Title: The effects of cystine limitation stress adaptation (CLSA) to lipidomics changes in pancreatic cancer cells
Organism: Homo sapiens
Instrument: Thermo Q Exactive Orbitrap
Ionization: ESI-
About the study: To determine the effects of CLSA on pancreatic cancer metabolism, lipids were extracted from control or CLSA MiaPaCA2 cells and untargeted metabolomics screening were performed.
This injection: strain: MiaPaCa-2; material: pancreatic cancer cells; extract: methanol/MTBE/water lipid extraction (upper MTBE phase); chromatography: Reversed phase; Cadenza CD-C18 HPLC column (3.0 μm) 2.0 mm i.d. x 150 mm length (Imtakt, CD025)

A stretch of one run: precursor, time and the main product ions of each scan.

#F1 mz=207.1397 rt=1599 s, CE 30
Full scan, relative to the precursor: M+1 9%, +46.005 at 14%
Product m/z abundance
-----------------------
61.9882     1
68.9956     1
87.9260     1
103.9212    2
118.9939    12
139.0023    5
142.9935    4
162.9838    50
163.0049    2
163.9869    1
166.9932    4
181.0102    2
186.9993    10
207.1396    100

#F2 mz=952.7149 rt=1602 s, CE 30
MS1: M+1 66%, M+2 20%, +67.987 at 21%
Product m/z abundance
-----------------------
112.9867    100
115.9217    6
281.2484    2

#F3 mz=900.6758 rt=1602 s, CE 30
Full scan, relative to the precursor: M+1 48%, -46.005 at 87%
Product m/z abundance
-----------------------
69.9395     9
78.9593     28
96.9707     4
112.9867    3
152.9968    50
219.0394    3
281.2487    30
365.3415    3
367.3583    3
393.3744    33
395.3899    100
395.4151    5
396.3942    4
402.7661    3
417.2441    3
531.3821    15
549.3918    9
813.6418    3

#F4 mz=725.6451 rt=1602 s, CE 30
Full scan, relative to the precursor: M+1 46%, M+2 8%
Product m/z abundance
-----------------------
52.0322     4
61.9882     100
68.0564     4
116.1143    4
139.9964    4
150.0897    4
156.8651    4
174.0174    4
184.9683    5
203.1497    4
258.8100    4
464.8458    4
669.6745    5

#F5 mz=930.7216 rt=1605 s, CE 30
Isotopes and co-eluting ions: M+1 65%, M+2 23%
Product m/z abundance
-----------------------
68.9098     6
79.0221     5
102.9430    5
139.0077    6
168.0436    12
212.0649    6
255.2333    55
267.2331    63
281.2486    100
282.2517    8
346.3244    5
381.3738    41
389.0956    5
393.3734    5
395.3899    30
407.3897    44
424.0827    5
922.7224    6

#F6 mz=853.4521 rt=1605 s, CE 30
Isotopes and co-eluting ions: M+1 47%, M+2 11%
Product m/z abundance
-----------------------
61.9882     100

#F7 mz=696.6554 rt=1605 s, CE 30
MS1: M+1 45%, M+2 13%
Product m/z abundance
-----------------------
64.0203     8
64.0851     8
77.9188     8
83.8681     7
97.9116     10
190.0146    8
253.2173    56
295.9189    8
369.1594    9
392.3907    65
408.3845    10
416.8516    9
430.0962    10
499.1745    8
564.2497    8
618.6210    32
650.6497    100

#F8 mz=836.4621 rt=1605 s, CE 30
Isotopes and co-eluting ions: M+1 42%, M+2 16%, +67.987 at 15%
Product m/z abundance
-----------------------
70.9216     76
109.0554    82
113.1050    71
185.0452    71
206.1020    98
219.8868    87
247.1113    83
312.7164    92
313.9676    86
579.0698    96
585.6155    89
594.4549    95
619.2725    84
652.9604    85
728.5288    95
821.3406    100

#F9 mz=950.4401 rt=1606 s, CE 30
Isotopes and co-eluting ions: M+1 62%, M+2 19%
Product m/z abundance
-----------------------
115.9217    100
158.9765    16
248.2611    2
255.2330    4
281.2477    4
429.5114    2
483.0373    2
780.0488    2
913.3687    2

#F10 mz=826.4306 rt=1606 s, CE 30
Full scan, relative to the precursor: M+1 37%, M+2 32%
Product m/z abundance
-----------------------
64.0472     86
141.8377    76
273.9813    85
279.2350    100
355.9438    97
458.8808    93
570.5304    99
631.5500    93
768.5391    85

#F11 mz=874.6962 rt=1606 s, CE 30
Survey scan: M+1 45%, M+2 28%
Product m/z abundance
-----------------------
76.9067     17
78.9594     58
83.0256     22
96.8838     14
104.1001    14
134.1462    14
140.8400    16
152.9967    36
170.9218    14
176.9010    19
178.9028    17
255.2327    29
395.3905    100
502.4206    17
741.5285    17
833.0021    16

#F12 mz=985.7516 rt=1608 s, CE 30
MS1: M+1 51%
Product m/z abundance
-----------------------
77.9229     3
117.0662    3
227.8563    5
255.2331    100
281.2486    69
283.2640    3
383.2477    3
564.4271    3
565.8597    3
621.6273    4
763.3817    3
915.6526    3

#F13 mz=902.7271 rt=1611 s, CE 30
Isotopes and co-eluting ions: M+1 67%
Product m/z abundance
-----------------------
92.9860     2
229.2063    2
229.2181    2
255.2331    100
256.2364    3
256.8700    2
281.2484    46
293.9217    2
309.2797    3
365.3424    9
367.3590    4
393.3743    75
466.3304    3
604.4708    5
725.0383    2
842.7089    3

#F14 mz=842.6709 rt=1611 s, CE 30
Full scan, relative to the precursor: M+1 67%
Product m/z abundance
-----------------------
140.0127    8
156.1077    2
196.0382    3
255.2329    4
267.2325    22
281.2487    100
282.2520    3
295.2646    21
367.3584    5
381.3739    29
394.3781    3
410.7544    2
416.1217    2
420.6600    2
444.3702    2
568.3609    2
816.7652    3
825.5856    2

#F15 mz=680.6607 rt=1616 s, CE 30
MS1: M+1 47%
Product m/z abundance
-----------------------
61.9881     93
69.8907     77
69.9171     72
139.0143    87
491.1338    82
569.0215    82
613.4500    85
677.3185    100

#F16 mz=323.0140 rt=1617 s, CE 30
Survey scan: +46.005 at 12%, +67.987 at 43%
Product m/z abundance
-----------------------
61.9882     11
104.9340    10
125.8676    9
178.9933    10
192.9900    36
198.9995    98
219.0056    100
230.8712    9
239.0113    21
242.9886    20
259.0173    11
262.9948    22
323.0145    9

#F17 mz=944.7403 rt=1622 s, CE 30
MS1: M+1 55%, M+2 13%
Product m/z abundance
-----------------------
112.9867    4
168.0442    6
224.0698    4
255.2332    30
281.2487    100
282.2527    3
283.2647    6
393.3741    14
395.3901    44
421.4057    28

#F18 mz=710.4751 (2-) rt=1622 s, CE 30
Product m/z abundance
-----------------------
152.9967    17
253.2173    45
254.2205    3
279.2330    100
280.2363    8
281.2488    2
305.2490    7
415.2268    4

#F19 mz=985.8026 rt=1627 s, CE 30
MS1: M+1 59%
Product m/z abundance
-----------------------
78.9595     25
112.9868    9
159.0922    3
168.0440    55
255.2331    100
256.2366    4
281.2483    6
283.2649    10
434.4557    3
581.1839    3
641.5053    11
669.5361    100
670.5389    14
687.5464    3
720.6297    3
853.4329    3
890.6143    3
925.7788    12

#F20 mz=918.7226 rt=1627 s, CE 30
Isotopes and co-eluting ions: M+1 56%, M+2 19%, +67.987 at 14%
Product m/z abundance
-----------------------
168.0437    3
224.0694    3
255.2331    100
256.2366    3
395.3900    44

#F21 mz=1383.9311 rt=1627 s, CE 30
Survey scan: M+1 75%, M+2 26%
Product m/z abundance
-----------------------
96.9705     3
152.9967    62
239.2023    3
253.2174    100
254.2211    4
267.2329    44
279.2330    60
280.2361    3
389.2100    17
403.2261    5
407.2209    9
415.2263    9
421.2364    3
433.2361    5

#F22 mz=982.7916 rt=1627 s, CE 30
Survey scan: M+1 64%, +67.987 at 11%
Product m/z abundance
-----------------------
255.2331    9
281.2486    100
282.2520    4
283.2643    25

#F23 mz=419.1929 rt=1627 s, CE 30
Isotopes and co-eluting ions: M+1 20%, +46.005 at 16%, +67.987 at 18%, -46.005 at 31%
Product m/z abundance
-----------------------
69.0368     51
87.0094     100
102.9536    59
141.1612    57
174.1375    51
177.0720    49
226.0612    49
275.0115    71
294.9816    61

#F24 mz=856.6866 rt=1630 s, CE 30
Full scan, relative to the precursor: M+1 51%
Product m/z abundance
-----------------------
140.0128    4
196.0387    3
281.2486    100
282.2520    4
309.2797    3
395.3899    29
396.3937    2

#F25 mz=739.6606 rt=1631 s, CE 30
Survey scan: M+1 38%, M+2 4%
Product m/z abundance
-----------------------
61.9882     100

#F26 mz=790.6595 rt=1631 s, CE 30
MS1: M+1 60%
Product m/z abundance
-----------------------
68.9958     12
84.1084     6
96.0489     5
103.9752    5
112.9867    100
151.0346    6
178.0230    5
183.8287    5
255.0448    5
299.7907    5
313.9677    6
387.8284    5
576.7026    6
695.5436    6

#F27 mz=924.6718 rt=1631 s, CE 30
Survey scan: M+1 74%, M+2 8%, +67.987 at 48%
Product m/z abundance
-----------------------
140.0128    3
281.2485    100
282.2512    2
395.3899    28
592.4334    3

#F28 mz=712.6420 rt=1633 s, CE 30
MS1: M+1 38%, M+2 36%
Product m/z abundance
-----------------------
51.4122     16
66.4542     21
73.5558     17
81.4499     20
90.2878     16
95.4962     19
97.2597     86
97.2634     100
102.4568    17
119.7456    17
136.7494    16
141.4634    18
167.6717    18
228.8119    17
266.2461    19

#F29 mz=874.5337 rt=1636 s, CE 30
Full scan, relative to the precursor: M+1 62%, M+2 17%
Product m/z abundance
-----------------------
102.0267    76
110.9869    84
114.9037    83
148.9229    88
166.0713    79
257.2774    88
386.1208    79
723.2525    100

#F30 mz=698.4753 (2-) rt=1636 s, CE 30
Product m/z abundance
-----------------------
97.2613     5
152.9967    21
253.2175    100
254.2208    13
279.2329    54
280.2359    2
281.2486    64
282.2524    5
389.2105    10
415.2263    5

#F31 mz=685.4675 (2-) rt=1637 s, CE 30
Product m/z abundance
-----------------------
97.2594     5
97.2628     16
132.9577    2
152.9967    17
167.7840    2
227.2025    11
253.1084    2
253.2175    100
254.2212    10
277.9467    2
279.2333    5
281.2486    39
282.2526    4
389.2105    5
473.9203    2
570.1462    2
788.1951    2
822.9661    2

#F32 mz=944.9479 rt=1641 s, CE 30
Product m/z abundance
-----------------------
84.0841     22
108.8711    27
123.8815    23
168.9904    100
182.0657    25
185.0622    24
185.8549    24
265.1271    23
273.8222    24
281.2488    45
419.2019    26
436.3834    24
618.7703    33
940.3141    25

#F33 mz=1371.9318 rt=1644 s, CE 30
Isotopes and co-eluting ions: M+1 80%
Product m/z abundance
-----------------------
96.9705     7
134.9863    4
152.9967    82
227.2022    41
253.2175    100
254.2208    4
255.2332    18
279.2330    66
281.2487    38
363.1944    6
389.2104    20
391.2265    4
407.2213    11
415.2259    10
433.2367    6

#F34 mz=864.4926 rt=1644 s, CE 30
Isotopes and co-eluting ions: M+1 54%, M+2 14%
Product m/z abundance
-----------------------
97.9858     86
153.1933    74
157.8903    79
218.9957    80
232.9871    77
282.9400    86
321.0322    91
381.8087    100
385.1581    81
818.8290    92
820.7692    92
837.6323    87

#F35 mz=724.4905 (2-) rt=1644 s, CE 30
Product m/z abundance
-----------------------
152.9968    17
253.2175    6
279.2330    100
280.2362    9
281.2487    50
282.2521    5
305.2488    9
415.2263    7
678.6816    2

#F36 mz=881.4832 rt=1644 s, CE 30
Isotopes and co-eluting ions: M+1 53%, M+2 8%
Product m/z abundance
-----------------------
61.9882     100
70.9069     2
166.9123    2
345.3961    2
392.3453    2
714.9978    2

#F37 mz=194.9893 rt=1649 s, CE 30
Product m/z abundance
-----------------------
130.9935    100
131.9970    3

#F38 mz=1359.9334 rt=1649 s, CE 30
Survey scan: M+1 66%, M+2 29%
Product m/z abundance
-----------------------
96.9705     3
152.9967    81
227.2021    27
241.2176    33
253.2175    100
254.2205    3
255.2333    9
267.2328    30
279.2334    3
281.2487    41
363.1933    3
377.2106    6
389.2098    17
403.2251    7
407.2212    9
417.2412    3
1128.4410   2

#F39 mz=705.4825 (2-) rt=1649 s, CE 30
Product m/z abundance
-----------------------
110.6125    4
152.9968    26
253.2173    75
254.2210    6
267.2329    68
279.2330    73
280.2367    6
281.2487    100
295.2661    6
328.5864    4
415.2259    6
603.5406    4
656.5596    4
861.9619    5
915.0587    5
1069.6476   5
1080.6265   4
1179.7812   4

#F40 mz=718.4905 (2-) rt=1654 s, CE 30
Product m/z abundance
-----------------------
129.8920    8
152.9967    17
180.5253    8
196.1837    10
253.2167    9
253.9835    8
267.2328    58
279.2329    100
281.2490    54
378.7313    8
587.1276    8
872.6730    8
877.5128    9
890.0207    9
902.8919    9
1075.8936   13
1085.2117   10
1290.9691   10

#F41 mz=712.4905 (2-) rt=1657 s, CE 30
Product m/z abundance
-----------------------
152.9967    19
253.2174    42
254.2210    3
279.2330    39
280.2366    4
281.2486    100
282.2520    11
389.2104    5
415.2263    5
417.2412    2

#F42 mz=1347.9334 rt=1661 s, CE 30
Product m/z abundance
-----------------------
96.9706     10
152.9967    100
227.2021    83
228.2058    12
229.1374    3
253.2175    57
254.2207    14
255.2331    85
256.2362    22
281.2487    57
282.2520    10
363.1945    15
364.1982    3
381.2044    4
389.2106    13
391.2253    13
407.2202    6
409.2357    10

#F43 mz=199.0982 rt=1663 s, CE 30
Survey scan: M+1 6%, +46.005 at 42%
Product m/z abundance
-----------------------
57.0344     3
71.0504     3
73.0295     3
83.0509     3
98.0383     3
110.9441    3
111.0825    16
124.9803    2
129.0563    2
137.0618    3
137.0983    21
155.0723    11
155.1087    100
156.1116    3
178.9932    4
181.0878    4
195.8668    2
199.0981    47

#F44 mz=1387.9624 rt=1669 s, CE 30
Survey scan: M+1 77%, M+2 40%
Product m/z abundance
-----------------------
96.9705     9
152.9967    100
227.2021    15
241.2176    51
253.2174    82
255.2331    31
267.2328    34
269.2483    4
281.2486    98
377.2102    10
389.2105    20
391.2259    8
395.2202    5
403.2273    7
407.2213    7
409.2359    4
417.2420    9
421.2371    4

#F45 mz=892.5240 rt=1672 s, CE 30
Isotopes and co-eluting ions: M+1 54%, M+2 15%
Product m/z abundance
-----------------------
65.9067     60
66.9404     75
76.9105     71
84.0159     68
85.8654     67
85.8681     72
134.8556    62
173.0927    66
193.0273    69
202.8357    62
204.7632    74
227.8004    100
475.9347    62
477.8271    69

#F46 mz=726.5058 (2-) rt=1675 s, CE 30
Product m/z abundance
-----------------------
152.9967    12
279.2330    27
280.2366    3
281.2487    100
282.2524    9
415.2264    4
417.2419    6

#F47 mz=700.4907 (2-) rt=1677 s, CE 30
Product m/z abundance
-----------------------
97.2626     10
152.9967    19
227.2024    2
253.2175    38
255.2331    36
281.2487    100
282.2520    14
389.2104    3
391.2258    2
417.2416    2

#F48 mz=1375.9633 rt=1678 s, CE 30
Product m/z abundance
-----------------------
96.9706     5
152.9967    77
227.2021    53
253.2175    17
255.2331    100
256.2365    4
281.2487    85
282.2515    3
363.1946    13
381.2050    7
389.2100    3
391.2259    22
409.2365    11
417.2414    10
435.2520    5
645.4532    3
673.4849    3

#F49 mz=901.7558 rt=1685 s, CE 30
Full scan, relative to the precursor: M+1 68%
Product m/z abundance
-----------------------
71.0995     100
71.1014     75
142.0734    87
221.2775    66
496.5924    82
519.4348    75
556.9276    84
580.0750    79
743.1131    79

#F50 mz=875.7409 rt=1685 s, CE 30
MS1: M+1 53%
Product m/z abundance
-----------------------
229.1448    90
265.0918    89
348.6709    95
421.1141    90
536.3502    88
537.6021    88
634.6174    99
691.5488    100
749.6825    97

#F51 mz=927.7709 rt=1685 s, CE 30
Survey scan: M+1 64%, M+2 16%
Product m/z abundance
-----------------------
107.8785    92
108.0195    84
226.2092    91
298.9054    100
435.2449    89
876.1913    97

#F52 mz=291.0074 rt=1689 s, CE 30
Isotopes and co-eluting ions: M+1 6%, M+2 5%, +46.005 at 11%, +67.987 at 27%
Product m/z abundance
-----------------------
71.0141     4
75.9410     4
87.0093     8
112.9865    9
130.8940    4
160.1279    4
165.8323    5
166.9931    9
186.9995    100
194.1955    4
204.9907    6
207.0055    40
227.0127    8
230.9889    6
291.0073    5

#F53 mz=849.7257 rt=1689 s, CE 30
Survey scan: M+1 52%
Product m/z abundance
-----------------------
106.0873    76
214.0052    86
301.2676    79
306.7051    86
426.3386    89
461.2723    100

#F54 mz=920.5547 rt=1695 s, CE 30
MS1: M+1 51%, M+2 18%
Product m/z abundance
-----------------------
82.0707     86
253.8302    77
256.1343    76
306.1277    79
756.0754    100

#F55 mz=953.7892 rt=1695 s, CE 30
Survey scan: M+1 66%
Product m/z abundance
-----------------------
109.9851    41
109.9891    55
121.9617    49
226.8545    50
227.8651    100
250.2747    51
327.0815    49
348.2954    44
349.0048    47
437.7544    51
586.9550    53
602.1251    60
602.5917    52
623.9828    61
645.4421    55
652.6203    52
726.2343    58

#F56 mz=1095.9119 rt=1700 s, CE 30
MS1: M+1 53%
Product m/z abundance
-----------------------
78.9593     41
84.9603     6
168.0439    78
184.0644    6
227.9692    7
253.2160    6
255.2328    11
281.2485    48
283.2641    58
321.1525    7
751.6174    100
752.6204    8
753.6337    84
779.6481    9
825.7316    6
1035.8881   9
1063.4062   7
1093.9537   6

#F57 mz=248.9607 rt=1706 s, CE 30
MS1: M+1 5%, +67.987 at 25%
Product m/z abundance
-----------------------
69.9333     5
103.9212    5
112.9867    100
154.9749    4

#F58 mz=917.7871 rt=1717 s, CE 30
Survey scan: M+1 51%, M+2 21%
Product m/z abundance
-----------------------
75.0537     100
96.8967     92
177.9525    83
312.9096    83
540.5754    95
591.0837    96
645.2338    93

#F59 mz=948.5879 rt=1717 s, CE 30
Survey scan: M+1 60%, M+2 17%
Product m/z abundance
-----------------------
82.0208     89
104.9201    96
160.0840    80
226.8643    84
247.9605    96
249.8104    80
257.8596    82
261.7686    84
266.8173    92
439.9292    89
742.4705    100

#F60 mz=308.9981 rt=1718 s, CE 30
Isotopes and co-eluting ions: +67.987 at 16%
Product m/z abundance
-----------------------
81.0380     4
83.0917     3
105.0683    4
110.0799    3
112.9866    6
116.9252    3
127.0413    4
137.9328    4
138.0863    4
204.9898    100
209.1549    4
224.9960    46
241.1457    4
245.0023    6
248.9797    6
248.9967    4
308.9988    6

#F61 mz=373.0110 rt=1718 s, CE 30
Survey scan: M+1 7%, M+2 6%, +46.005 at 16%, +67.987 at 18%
Product m/z abundance
-----------------------
87.0092     16
88.8971     11
228.9895    43
242.9876    11
248.9958    100
250.0199    10
269.0008    26
269.2184    11
297.0711    10
304.0341    11
307.8874    10

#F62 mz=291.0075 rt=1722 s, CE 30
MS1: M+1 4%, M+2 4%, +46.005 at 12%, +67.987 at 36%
Product m/z abundance
-----------------------
51.9513     3
59.0135     4
87.0094     21
88.0327     3
109.9151    4
112.9867    8
121.0302    4
122.9373    4
166.9933    7
186.9994    100
207.0057    38
212.9749    3
230.9890    7
271.0018    5
291.0069    12

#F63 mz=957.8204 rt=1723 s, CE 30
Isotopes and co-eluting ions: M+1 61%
Product m/z abundance
-----------------------
133.1460    75
136.0155    75
182.1689    83
227.7408    74
233.2589    83
248.7987    81
312.9460    83
431.1321    85
611.6347    100
715.6465    94
829.2641    85
890.7274    82
929.2039    91

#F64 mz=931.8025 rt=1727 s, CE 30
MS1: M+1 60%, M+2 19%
Product m/z abundance
-----------------------
425.9742    91
485.9838    87
489.4225    76
496.6881    80
603.1090    100
670.6673    84
799.6218    100
805.4835    84
854.0037    84

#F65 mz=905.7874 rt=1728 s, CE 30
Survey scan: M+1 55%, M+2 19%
Product m/z abundance
-----------------------
113.8609    73
116.8897    64
264.2451    81
280.7760    68
322.9323    80
368.9141    80
495.5614    80
700.6759    100

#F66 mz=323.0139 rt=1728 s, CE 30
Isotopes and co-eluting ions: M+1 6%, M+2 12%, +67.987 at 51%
Product m/z abundance
-----------------------
50.0245     8
79.9870     8
86.9918     9
89.8697     9
105.1288    9
109.9695    9
129.8327    8
171.9564    9
192.9898    17
198.9993    100
219.0052    80
239.0114    19
242.9887    11

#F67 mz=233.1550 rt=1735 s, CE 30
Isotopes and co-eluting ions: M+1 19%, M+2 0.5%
Product m/z abundance
-----------------------
83.0507     1
233.1550    100

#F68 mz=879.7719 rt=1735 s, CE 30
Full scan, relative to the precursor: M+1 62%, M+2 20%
Product m/z abundance
-----------------------
168.7944    81
187.1218    81
423.7213    90
499.2703    100
803.5327    98

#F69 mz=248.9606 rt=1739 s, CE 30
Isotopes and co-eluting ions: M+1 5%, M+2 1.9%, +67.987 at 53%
Product m/z abundance
-----------------------
112.9867    100

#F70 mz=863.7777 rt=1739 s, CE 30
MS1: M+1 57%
Product m/z abundance
-----------------------
74.0131     80
129.1612    76
339.0099    88
393.0028    92
489.3656    79
548.9439    100

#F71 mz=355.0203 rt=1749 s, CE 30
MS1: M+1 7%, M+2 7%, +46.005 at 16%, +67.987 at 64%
Product m/z abundance
-----------------------
68.0918     12
197.8511    13
204.9888    19
210.9995    51
230.7961    11
231.0051    100
251.0116    50
289.1374    11
302.1220    13
308.8130    11
310.3637    11
353.1639    13

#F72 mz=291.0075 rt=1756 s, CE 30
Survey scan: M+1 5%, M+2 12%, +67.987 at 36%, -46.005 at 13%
Product m/z abundance
-----------------------
87.0094     29
112.9867    31
121.0303    6
154.9742    4
154.9969    5
166.9931    7
186.9994    100
207.0054    49
222.0480    4
230.0193    4
230.9889    8
241.7986    4

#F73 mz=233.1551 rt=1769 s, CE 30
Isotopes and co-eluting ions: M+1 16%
Product m/z abundance
-----------------------
83.0507     2
233.1550    100

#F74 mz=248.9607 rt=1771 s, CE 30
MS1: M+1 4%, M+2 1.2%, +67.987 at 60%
Product m/z abundance
-----------------------
112.9867    100
154.9743    2
